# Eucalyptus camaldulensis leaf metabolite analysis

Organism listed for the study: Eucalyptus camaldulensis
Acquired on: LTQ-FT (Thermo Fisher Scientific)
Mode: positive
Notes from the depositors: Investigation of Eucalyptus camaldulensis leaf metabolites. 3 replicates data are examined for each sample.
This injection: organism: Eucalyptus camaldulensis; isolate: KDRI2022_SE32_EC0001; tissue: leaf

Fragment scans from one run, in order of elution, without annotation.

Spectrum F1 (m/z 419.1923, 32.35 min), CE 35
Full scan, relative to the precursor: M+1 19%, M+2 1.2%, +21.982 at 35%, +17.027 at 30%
153.054[38],244.299[10],249.168[12],
256.986[20],291.037[7],298.699[23],
337.257[27],359.276[19],360.040[8],
373.287[13],374.452[12],382.977[13],
383.786[8],391.206[10],392.113[17],
394.725[9],397.012[13],401.048[100]

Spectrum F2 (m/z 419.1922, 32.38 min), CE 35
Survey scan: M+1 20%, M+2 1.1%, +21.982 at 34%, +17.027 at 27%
198.092[9],249.015[30],257.187[42],
337.153[100],359.112[44],360.341[9],
361.005[12],362.107[25],363.183[21],
370.738[12],373.167[12],374.893[15],
383.259[45],389.423[20],391.397[21],
396.093[14],401.259[74],404.242[13]

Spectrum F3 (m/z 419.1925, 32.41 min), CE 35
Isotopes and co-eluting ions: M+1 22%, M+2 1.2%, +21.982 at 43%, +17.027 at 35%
157.188[6],241.087[6],248.983[8],
257.086[14],334.201[10],337.255[100],
359.263[16],373.051[13],377.364[12],
383.268[12],384.264[17],387.128[27],
388.977[6],391.199[8],395.799[13],
396.846[15],401.113[47],403.002[6]

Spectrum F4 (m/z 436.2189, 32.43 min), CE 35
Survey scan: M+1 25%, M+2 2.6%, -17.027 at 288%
195.020[33],274.222[54],275.154[37],
315.183[25],316.203[49],318.893[24],
325.249[23],350.132[36],355.264[39],
361.272[40],392.185[60],393.149[85],
404.147[47],414.072[23],418.205[100],
419.112[45],422.279[71],427.216[54]

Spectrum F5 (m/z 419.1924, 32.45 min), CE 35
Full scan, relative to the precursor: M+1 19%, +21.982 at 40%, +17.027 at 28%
257.154[25],259.237[8],276.980[9],
283.097[9],297.063[8],298.938[16],
337.268[100],359.288[31],373.132[15],
374.838[12],383.198[24],384.185[8],
387.387[8],389.739[9],391.062[14],
394.802[7],398.838[13],401.226[21]

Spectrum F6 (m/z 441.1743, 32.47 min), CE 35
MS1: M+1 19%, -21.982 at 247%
245.074[32],289.062[100],355.196[7],
397.197[45]

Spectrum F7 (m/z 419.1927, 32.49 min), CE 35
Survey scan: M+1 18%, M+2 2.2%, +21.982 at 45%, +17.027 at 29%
257.037[93],299.056[40],314.834[28],
337.282[68],341.053[36],347.224[28],
353.011[27],359.268[43],368.300[28],
375.261[63],383.302[56],389.055[47],
391.274[54],400.979[100],401.859[51],
404.292[45],409.701[30],410.347[32]

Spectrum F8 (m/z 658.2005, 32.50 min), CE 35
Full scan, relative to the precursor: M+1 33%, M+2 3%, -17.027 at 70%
277.108[19],303.013[15],321.164[10],
337.274[6],338.781[5],447.001[27],
464.974[45],495.396[5],496.243[5],
604.657[5],623.084[100],639.710[6],
640.564[40],641.212[31]

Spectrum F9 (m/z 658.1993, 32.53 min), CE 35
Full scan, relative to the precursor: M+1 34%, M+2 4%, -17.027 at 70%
277.134[13],303.138[11],320.990[9],
447.012[23],465.053[40],479.194[4],
605.224[4],623.190[100],639.877[7],
640.822[53]

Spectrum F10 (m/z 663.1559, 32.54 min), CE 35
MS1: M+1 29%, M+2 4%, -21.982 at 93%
487.072[30],505.081[44],601.129[100],
617.157[16],645.192[8]

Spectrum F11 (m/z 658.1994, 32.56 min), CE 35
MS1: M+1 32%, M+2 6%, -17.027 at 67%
277.047[10],303.105[12],320.974[5],
339.113[6],447.036[33],465.021[37],
604.908[6],623.102[100],640.204[13],
640.862[46]

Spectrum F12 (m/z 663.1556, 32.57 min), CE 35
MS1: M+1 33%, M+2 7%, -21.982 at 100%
487.048[28],505.086[39],601.142[100],
617.153[16],645.152[8]

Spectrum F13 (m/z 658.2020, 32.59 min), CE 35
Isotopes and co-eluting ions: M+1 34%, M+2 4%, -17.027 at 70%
277.195[28],303.134[17],446.926[59],
464.410[7],465.020[56],478.536[7],
479.169[6],482.850[5],488.261[6],
496.353[5],506.030[5],566.323[4],
596.240[5],604.746[13],623.070[100],
639.385[5],640.210[21],640.926[56]

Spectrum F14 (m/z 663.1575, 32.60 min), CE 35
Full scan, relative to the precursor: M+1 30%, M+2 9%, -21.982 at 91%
487.082[30],505.070[41],601.116[100],
617.151[17],645.138[9]

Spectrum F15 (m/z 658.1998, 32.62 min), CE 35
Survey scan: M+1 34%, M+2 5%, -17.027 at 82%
261.063[9],339.144[12],364.441[9],
384.151[10],420.123[19],487.168[20],
488.287[16],496.246[59],521.155[10],
586.253[15],596.271[11],598.131[13],
614.259[17],622.402[12],630.491[13],
640.189[100],640.956[14],641.570[23]

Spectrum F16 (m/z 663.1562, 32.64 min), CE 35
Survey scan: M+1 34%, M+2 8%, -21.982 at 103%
487.062[30],505.087[43],601.173[100],
617.197[14],645.100[9]

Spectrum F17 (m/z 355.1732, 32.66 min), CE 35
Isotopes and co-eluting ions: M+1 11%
185.121[7],193.221[30],203.129[100],
265.165[4],337.080[4]

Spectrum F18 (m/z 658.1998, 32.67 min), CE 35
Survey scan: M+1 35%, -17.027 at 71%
193.023[29],259.191[20],262.143[23],
338.189[23],446.539[31],464.685[24],
478.141[20],487.095[27],488.292[71],
495.282[51],496.236[62],507.196[21],
596.306[23],626.523[52],631.157[30],
639.669[97],640.317[100],641.276[31]

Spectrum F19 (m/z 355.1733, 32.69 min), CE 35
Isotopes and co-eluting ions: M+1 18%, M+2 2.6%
185.126[9],193.156[35],203.099[100],
235.216[5],265.235[4]

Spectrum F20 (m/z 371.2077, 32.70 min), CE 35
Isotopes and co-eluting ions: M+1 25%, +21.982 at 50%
133.148[14],191.155[19],201.056[13],
209.114[100],269.044[10],276.179[5],
281.121[29],281.893[4],290.170[33],
290.773[9],295.081[10],311.178[18],
353.213[8],362.232[7]

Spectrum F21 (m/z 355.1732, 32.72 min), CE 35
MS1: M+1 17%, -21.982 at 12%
185.147[10],193.166[36],203.084[100]

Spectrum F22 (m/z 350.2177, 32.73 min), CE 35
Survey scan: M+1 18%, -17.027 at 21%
173.133[5],214.273[9],216.224[10],
228.183[5],239.272[6],263.252[5],
274.319[4],283.051[8],294.081[7],
306.222[6],307.229[100],332.094[12],
333.199[7],335.379[4],336.118[4],
340.656[8]

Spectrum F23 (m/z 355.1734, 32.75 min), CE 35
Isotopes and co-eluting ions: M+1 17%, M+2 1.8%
185.137[9],193.123[36],203.045[100]

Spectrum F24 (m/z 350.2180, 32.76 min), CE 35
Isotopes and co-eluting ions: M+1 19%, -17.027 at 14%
153.141[5],191.213[7],207.107[12],
214.067[9],227.872[8],243.172[8],
262.217[5],263.130[6],291.121[6],
307.280[100],322.381[14],323.376[9],
332.361[20],334.391[6],336.209[9],
340.702[22],341.814[7],343.049[16]

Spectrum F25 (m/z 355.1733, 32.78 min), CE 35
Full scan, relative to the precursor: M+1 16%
185.153[8],193.120[34],203.035[100]

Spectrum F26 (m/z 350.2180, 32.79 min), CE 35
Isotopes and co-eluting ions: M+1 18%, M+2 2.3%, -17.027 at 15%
213.055[14],267.145[14],282.964[22],
291.141[26],293.192[14],307.090[100],
309.015[18],318.114[19],318.957[20],
322.329[26],323.209[31],327.116[24],
331.351[19],332.236[34],333.068[21],
336.032[19],340.658[21],341.307[15]

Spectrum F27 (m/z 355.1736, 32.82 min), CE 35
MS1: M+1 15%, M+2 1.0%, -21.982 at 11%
185.155[7],193.162[35],203.136[100],
235.160[5]

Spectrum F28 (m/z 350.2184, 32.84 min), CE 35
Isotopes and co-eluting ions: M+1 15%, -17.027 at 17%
153.085[25],196.197[11],207.082[28],
212.788[34],214.269[13],249.232[14],
274.152[25],290.730[14],298.335[11],
304.025[26],307.209[82],309.130[14],
314.353[14],316.272[17],332.303[100],
333.218[28],335.365[43],341.037[76]

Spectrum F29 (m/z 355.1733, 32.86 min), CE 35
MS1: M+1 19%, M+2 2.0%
185.111[9],193.240[24],203.041[100],
265.155[4]

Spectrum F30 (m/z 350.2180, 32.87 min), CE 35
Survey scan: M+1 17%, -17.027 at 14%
175.135[20],207.083[49],251.288[20],
268.972[23],274.231[15],279.213[25],
283.024[24],288.074[24],304.255[18],
307.103[54],308.115[20],309.333[17],
322.224[26],323.227[30],328.077[28],
332.212[90],335.058[18],341.067[100]
